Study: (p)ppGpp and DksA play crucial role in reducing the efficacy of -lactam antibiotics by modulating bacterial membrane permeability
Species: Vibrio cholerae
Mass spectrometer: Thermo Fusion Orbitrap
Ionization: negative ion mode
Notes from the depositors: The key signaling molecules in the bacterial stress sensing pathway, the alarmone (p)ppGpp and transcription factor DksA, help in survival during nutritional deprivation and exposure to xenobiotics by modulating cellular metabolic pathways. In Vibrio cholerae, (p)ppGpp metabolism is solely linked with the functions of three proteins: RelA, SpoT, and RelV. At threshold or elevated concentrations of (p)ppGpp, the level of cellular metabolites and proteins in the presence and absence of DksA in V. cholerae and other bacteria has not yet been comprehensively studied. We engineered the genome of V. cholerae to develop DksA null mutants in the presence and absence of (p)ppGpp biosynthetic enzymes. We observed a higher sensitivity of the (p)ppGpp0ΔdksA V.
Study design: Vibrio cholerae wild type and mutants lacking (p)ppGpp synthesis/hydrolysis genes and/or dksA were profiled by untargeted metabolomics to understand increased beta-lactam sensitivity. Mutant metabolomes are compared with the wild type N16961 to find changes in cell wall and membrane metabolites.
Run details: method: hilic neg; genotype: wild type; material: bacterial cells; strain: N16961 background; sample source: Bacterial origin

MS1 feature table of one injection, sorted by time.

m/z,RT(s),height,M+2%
177.845,310,7.2e3,-
634.420,310,6.9e3,-
263.890,310,6.9e3,-
984.114,310,6.7e3,-
213.880,310,6.4e3,-
202.960,310,6.3e3,-
412.732,310,6.3e3,-
582.579,310,6.1e3,-
166.833,310,6.0e3,-
302.746,310,5.7e3,-
710.349,310,5.4e3,-
156.866,310,5.1e3,-
386.924,310,5.1e3,-
316.152,310,4.9e3,-
172.962,312,4.8e4,-
277.842,312,4.4e4,-
275.845,312,4.1e4,-
268.971,312,3.1e4,-
190.933,312,3.1e4,-
212.981,312,2.2e4,-
174.959,312,1.8e4,-
252.997,312,1.6e4,-
374.757,312,1.3e4,-
199.981,312,1.2e4,-
261.893,312,1.2e4,-
215.955,312,1.1e4,-
338.799,312,1.1e4,-
302.822,312,1.1e4,-
233.903,312,1.0e4,-
486.664,312,9.6e3,-
152.977,312,9.2e3,-
325.116,312,8.4e3,-
246.895,312,7.0e3,-
336.802,312,7.0e3,-
410.734,312,6.8e3,-
702.360,312,6.8e3,-
179.842,312,6.7e3,-
154.869,312,6.4e3,-
229.030,312,5.8e3,-
600.550,312,5.7e3,-
170.024,312,5.4e3,-
488.661,312,5.3e3,-
384.927,312,5.2e3,-
215.067,313,4.3e4,-
218.067,313,2.0e4,-
198.965,313,1.9e4,-
376.755,313,1.6e4,-
227.033,313,1.5e4,-
300.825,313,1.4e4,-
360.781,313,1.0e4,-
450.687,313,9.2e3,-
310.854,313,8.9e3,-
197.007,313,8.8e3,-
284.851,313,7.3e3,-
452.685,313,7.0e3,-
152.959,313,6.3e3,-
434.713,313,6.1e3,-
240.876,313,6.1e3,-
240.798,313,6.0e3,-
298.177,313,5.8e3,-
285.271,313,5.0e3,-
217.119,315,2.9e4,-
127.040,315,1.8e4,-
226.892,315,1.0e4,-
143.915,315,9.3e3,-
360.178,315,9.2e3,-
378.752,315,6.1e3,-
286.848,315,6.0e3,-
448.690,315,5.4e3,-
96.970,317,4.5e4,-
297.083,317,2.3e4,-
246.021,317,1.8e4,-
258.146,317,1.3e4,-
311.100,317,1.3e4,-
206.002,317,1.0e4,-
247.040,317,9.9e3,-
219.855,317,7.3e3,-
330.123,317,7.1e3,-
189.088,317,6.4e3,-
388.664,317,6.1e3,-
358.784,317,6.1e3,-
165.022,317,5.0e3,-
221.976,319,2.9e4,-
295.067,319,2.4e4,-
201.802,319,1.7e4,-
232.005,319,1.4e4,-
188.972,319,9.8e3,-
244.068,319,9.0e3,-
270.986,319,8.1e3,-
347.077,319,7.4e3,-
402.117,319,6.0e3,-
221.852,319,5.7e3,-
447.192,319,5.3e3,-
178.943,319,5.2e3,-
190.952,320,2.7e4,-
302.841,320,1.4e4,-
174.978,320,1.3e4,-
279.858,320,1.1e4,-
193.816,320,8.6e3,-
223.973,320,8.3e3,-
528.633,320,8.1e3,-
276.989,320,8.0e3,-
209.067,320,7.5e3,-
526.636,320,6.8e3,-
454.700,320,6.6e3,-
436.729,320,6.2e3,-
340.814,320,5.5e3,-
99.009,322,4.4e4,-
328.107,322,3.5e4,-
228.908,322,2.1e4,-
277.861,322,1.4e4,-
304.838,322,1.2e4,-
378.770,322,1.0e4,-
230.905,322,8.3e3,-
376.773,322,7.6e3,-
238.937,322,7.2e3,-
286.867,322,7.0e3,-
192.949,322,6.3e3,-
298.757,322,5.7e3,-
326.885,322,5.5e3,-
205.083,324,1.7e4,-
324.914,324,9.9e3,-
220.015,324,8.4e3,-
301.079,324,7.9e3,-
252.952,324,6.2e3,-
242.052,326,4.9e4,-
96.970,326,4.4e4,-
91.004,326,2.6e4,-
339.141,326,1.5e4,-
261.979,326,5.9e3,-
224.978,326,5.1e3,-
202.987,328,5.3e4,-
203.056,328,3.3e4,-
513.665,328,1.7e4,-
190.004,328,1.6e4,-
170.046,328,1.6e4,-
314.885,328,1.5e4,-
514.673,328,1.1e4,-
304.856,328,9.9e3,-
258.982,328,8.8e3,-
206.879,328,7.9e3,-
959.020,328,7.7e3,-
125.024,328,7.7e3,-
220.996,328,6.6e3,-
251.077,328,6.1e3,-
193.035,328,5.8e3,-
226.937,328,5.8e3,-
367.106,328,5.8e3,-
208.876,328,5.7e3,-
316.882,328,5.4e3,-
328.162,328,5.0e3,-
500.658,329,4.7e4,-
326.146,329,4.0e4,-
477.173,329,3.3e4,-
237.092,329,3.3e4,-
359.120,329,2.8e4,-
296.135,329,2.1e4,-
326.110,329,2.0e4,-
282.809,329,1.4e4,-
280.812,329,1.3e4,-
360.130,329,1.0e4,-
356.741,329,9.8e3,-
103.040,329,9.2e3,-
230.923,329,9.0e3,-
306.853,329,8.6e3,-
198.075,329,8.5e3,-
258.918,329,7.2e3,-
323.039,329,6.9e3,-
313.010,329,6.7e3,-
284.806,329,6.2e3,-
366.893,329,6.1e3,-
192.001,329,6.0e3,-
354.744,329,5.9e3,-
260.980,329,5.9e3,-
277.033,329,5.5e3,-
288.882,329,5.4e3,-
330.898,329,5.4e3,-
214.049,331,3.3e4,-
188.056,331,1.9e4,-
200.033,331,1.3e4,-
337.054,331,1.3e4,-
364.895,331,1.3e4,-
222.062,331,1.2e4,-
522.671,331,1.2e4,-
362.898,331,1.1e4,-
386.943,331,8.1e3,-
288.966,331,7.7e3,-
128.072,331,7.2e3,-
244.059,331,5.9e3,-
358.739,331,5.8e3,-
117.069,331,5.5e3,-
298.911,331,5.5e3,-
402.834,331,5.4e3,-
532.263,333,2.1e4,-
958.519,333,9.4e3,-
410.987,333,8.1e3,-
216.051,333,7.6e3,-
388.940,333,7.6e3,-
354.812,333,6.4e3,-
388.818,333,5.9e3,-
